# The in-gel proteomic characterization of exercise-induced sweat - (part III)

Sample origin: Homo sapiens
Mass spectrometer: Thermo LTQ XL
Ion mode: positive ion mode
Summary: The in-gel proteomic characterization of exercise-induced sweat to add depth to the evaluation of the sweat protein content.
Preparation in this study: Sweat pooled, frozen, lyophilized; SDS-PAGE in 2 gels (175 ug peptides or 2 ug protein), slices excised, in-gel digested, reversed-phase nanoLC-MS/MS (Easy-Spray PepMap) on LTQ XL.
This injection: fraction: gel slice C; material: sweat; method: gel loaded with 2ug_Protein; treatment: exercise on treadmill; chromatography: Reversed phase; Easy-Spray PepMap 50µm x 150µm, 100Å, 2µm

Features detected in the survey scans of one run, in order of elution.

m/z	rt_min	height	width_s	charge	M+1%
910.412	41.75	7.2e3	40	-	-
866.425	41.88	7.2e4	31	-	-
708.281	41.88	5.6e4	31	2	44
642.760	41.88	5.0e4	31	2	56
1391.704	41.88	4.9e4	40	1	63
1487.675	41.88	4.8e4	31	2	142
1429.573	41.88	4.3e4	31	1	52
849.839	41.88	4.2e4	31	2	78
797.360	41.88	4.0e4	40	1	39
795.387	41.88	3.5e4	40	-	-
861.764	41.88	3.4e4	40	-	-
397.207	41.88	3.1e4	40	-	-
1276.677	41.88	3.1e4	48	1	66
1462.742	41.88	2.9e4	31	1	73
926.403	41.88	2.8e4	31	-	-
913.388	41.88	2.5e4	24	-	-
369.213	41.88	2.3e4	40	-	-
1155.474	41.88	2.1e4	31	-	-
724.351	41.88	2.1e4	64	-	-
1255.490	41.88	1.9e4	32	-	-
569.249	41.88	1.8e4	40	-	-
468.731	41.88	1.2e4	56	-	-
363.187	41.88	1.2e4	40	-	-
1010.080	41.88	1.1e4	81	3	161
1128.552	42.02	6.4e4	25	-	-
1128.885	42.02	6.1e4	25	-	-
861.429	42.02	5.5e4	40	-	-
1042.786	42.02	3.5e4	48	3	228
1147.542	42.02	2.4e4	48	-	-
1032.510	42.15	1.8e4	90	-	-
986.779	42.15	1.1e4	40	-	-
366.139	42.15	9.9e3	245	-	-
878.649	42.15	6.7e3	73	-	-
873.105	42.15	6.5e3	66	-	-
913.475	42.29	4.2e4	25	-	-
913.809	42.29	2.7e4	33	-	-
1134.547	42.29	7.4e3	50	-	-
1491.655	42.43	5.1e4	25	1	52
1492.156	42.43	4.2e4	25	-	-
741.019	42.43	1.2e4	58	-	-
833.413	42.43	1.0e4	99	-	-
1024.525	42.56	5.8e4	33	-	-
987.439	42.56	1.8e4	82	-	-
828.892	42.56	1.7e4	106	-	-
1156.849	42.56	1.5e4	42	-	-
351.179	42.70	8.4e3	58	-	-
994.861	42.84	1.8e4	66	-	-
907.778	42.84	1.7e4	74	-	-
803.396	42.84	1.7e4	66	-	-
803.108	42.98	6.9e4	25	-	-
963.467	42.98	6.3e4	25	-	-
916.419	42.98	3.7e4	25	-	-
373.080	42.98	6.5e3	107	-	-
1494.662	43.12	7.1e4	24	2	127
677.086	43.12	6.2e4	32	-	-
1495.415	43.12	6.1e4	24	-	-
676.836	43.12	3.9e4	32	2	71
880.680	43.12	1.3e4	41	-	-
483.781	43.12	1.1e4	99	-	-
637.296	43.12	1.0e4	58	-	-
796.392	43.26	6.3e4	32	-	-
785.397	43.26	5.9e4	24	-	-
632.263	43.26	5.3e4	24	-	-
1091.520	43.26	5.0e4	24	-	-
520.201	43.26	4.9e4	24	-	-
627.336	43.26	4.5e4	24	2	63
413.214	43.26	4.4e4	41	-	-
966.010	43.26	4.4e4	49	-	-
1099.520	43.26	4.4e4	41	-	-
1352.734	43.26	4.3e4	32	1	69
669.080	43.26	4.1e4	24	-	-
561.226	43.26	4.1e4	24	-	-
907.993	43.26	4.1e4	41	-	-
812.335	43.26	4.1e4	24	-	-
902.444	43.26	3.5e4	32	3	92
905.765	43.26	3.2e4	24	-	-
904.767	43.26	3.2e4	24	-	-
1026.538	43.26	3.1e4	41	-	-
1346.662	43.26	2.9e4	24	-	-
677.584	43.26	2.4e4	74	-	-
526.298	43.26	2.3e4	24	-	-
740.351	43.26	2.0e4	41	-	-
910.756	43.26	1.7e4	49	-	-
1033.544	43.26	1.2e4	90	-	-
1157.515	43.26	1.0e4	66	-	-
1500.156	43.26	8.7e3	57	-	-
504.106	43.26	7.4e3	124	-	-
1458.900	43.38	3.8e4	24	-	-
657.234	43.38	2.2e4	74	-	-
876.682	43.52	9.0e3	33	-	-
905.463	43.66	7.0e4	65	-	-
898.861	43.66	1.8e4	33	-	-
1131.078	43.66	1.6e4	74	-	-
680.837	43.66	9.9e3	115	-	-
904.867	43.80	7.1e4	42	1	26
904.667	43.80	6.7e4	33	1	61
1001.464	43.80	3.9e4	50	3	122
904.267	43.80	1.7e4	50	-	-
1006.469	43.80	1.5e4	33	-	-
1085.853	43.93	6.9e4	25	3	114
969.477	43.93	3.7e4	25	-	-
712.331	43.93	1.3e4	65	-	-
681.084	43.93	1.2e4	59	-	-
1216.775	44.07	4.3e4	67	-	-
832.429	44.07	3.9e4	34	-	-
1216.524	44.07	2.8e4	67	2	113
1217.277	44.07	2.6e4	50	-	-
360.027	44.07	9.8e3	108	-	-
929.817	44.21	5.5e4	26	-	-
1115.778	44.21	4.8e4	66	-	-
1117.545	44.21	3.2e4	26	3	200
1115.578	44.21	2.4e4	34	-	-
1300.643	44.21	2.3e4	65	-	-
1222.514	44.21	1.5e4	66	-	-
902.466	44.36	7.1e4	34	-	-
894.428	44.36	7.0e4	50	3	169
902.663	44.36	5.7e4	34	-	-
869.710	44.36	5.2e4	25	-	-
801.741	44.36	4.1e4	34	-	-
902.864	44.36	2.6e4	34	-	-
978.020	44.36	2.1e4	50	2	138
904.989	44.36	1.8e4	41	-	-
797.417	44.36	1.6e4	98	-	-
1300.973	44.36	1.3e4	49	-	-
1226.267	44.50	4.8e4	41	-	-
673.088	44.50	2.4e4	49	-	-
413.213	44.50	2.4e4	49	-	-
672.837	44.50	2.1e4	49	-	-
1130.832	44.50	8.8e3	58	2	122
1123.547	44.50	7.8e3	58	-	-
1003.783	44.50	7.5e3	82	-	-
1101.535	44.63	7.4e4	31	1	73
1023.400	44.63	5.8e4	32	-	-
814.408	44.63	5.5e4	40	1	53
826.462	44.63	5.1e4	40	2	83
1425.686	44.63	4.4e4	31	1	79
1108.513	44.63	4.1e4	23	1	82
676.870	44.63	3.6e4	40	2	64
532.275	44.63	3.3e4	23	-	-
726.906	44.63	2.7e4	57	-	-
966.008	44.63	2.6e4	40	-	-
568.746	44.63	2.5e4	40	-	-
1254.670	44.63	2.4e4	32	-	-
939.463	44.63	1.9e4	40	-	-
1352.733	44.63	1.8e4	40	-	-
627.337	44.63	1.8e4	23	-	-
826.378	44.63	1.4e4	40	-	-
907.994	44.63	1.3e4	57	2	136
896.781	44.63	1.0e4	49	3	129
926.981	44.63	9.6e3	65	-	-
475.254	44.76	6.7e4	31	-	-
839.367	44.76	5.5e4	31	2	101
1214.619	44.76	4.1e4	40	1	56
788.394	44.76	4.0e4	31	2	91
842.375	44.76	3.9e4	31	2	123
679.311	44.76	3.9e4	31	-	-
538.261	44.76	3.7e4	31	-	-
639.811	44.76	3.5e4	31	-	-
409.219	44.76	2.6e4	31	-	-
1639.781	44.76	2.6e4	31	1	95
850.360	44.76	2.0e4	31	2	74
922.644	44.76	1.7e4	32	3	150
1458.893	44.76	1.3e4	40	-	-
924.483	44.89	7.2e4	40	3	103
1112.380	44.89	7.0e4	24	-	-
1116.779	44.89	6.7e4	57	-	-
930.983	44.89	6.2e4	99	-	-
1116.579	44.89	6.2e4	82	-	-
989.106	44.89	4.9e4	24	3	95
1110.582	44.89	4.2e4	32	-	-
1110.835	44.89	3.8e4	24	-	-
931.315	44.89	3.1e4	48	-	-
1116.978	44.89	3.0e4	90	-	-
958.471	44.89	2.9e4	24	3	108
1143.344	44.89	2.8e4	73	-	-
878.435	44.89	2.6e4	74	1	43
924.315	44.89	2.5e4	33	3	249
1008.543	44.89	2.4e4	24	2	71
779.951	44.89	2.3e4	24	-	-
1066.537	44.89	2.2e4	48	-	-
928.818	44.89	2.1e4	32	-	-
1142.594	44.89	2.1e4	40	1	81
795.701	44.89	2.0e4	82	-	-
1110.375	44.89	1.9e4	89	-	-
922.480	44.89	1.7e4	56	3	213
1109.778	44.89	1.5e4	81	-	-
1117.178	44.89	1.5e4	106	-	-
991.520	44.89	1.3e4	90	-	-
1390.473	44.89	1.3e4	57	-	-
982.107	44.89	1.2e4	33	-	-
1144.247	44.89	1.1e4	56	-	-
931.150	45.03	3.5e4	74	-	-
795.273	45.03	2.4e4	64	-	-
1483.157	45.03	1.8e4	40	2	158
1109.574	45.03	1.0e4	49	-	-
360.027	45.03	8.6e3	792	-	-
577.125	45.03	7.5e3	806	-	-
669.079	45.03	6.8e3	40	-	-
963.480	45.17	2.5e4	48	-	-
802.433	45.17	1.3e4	49	3	75
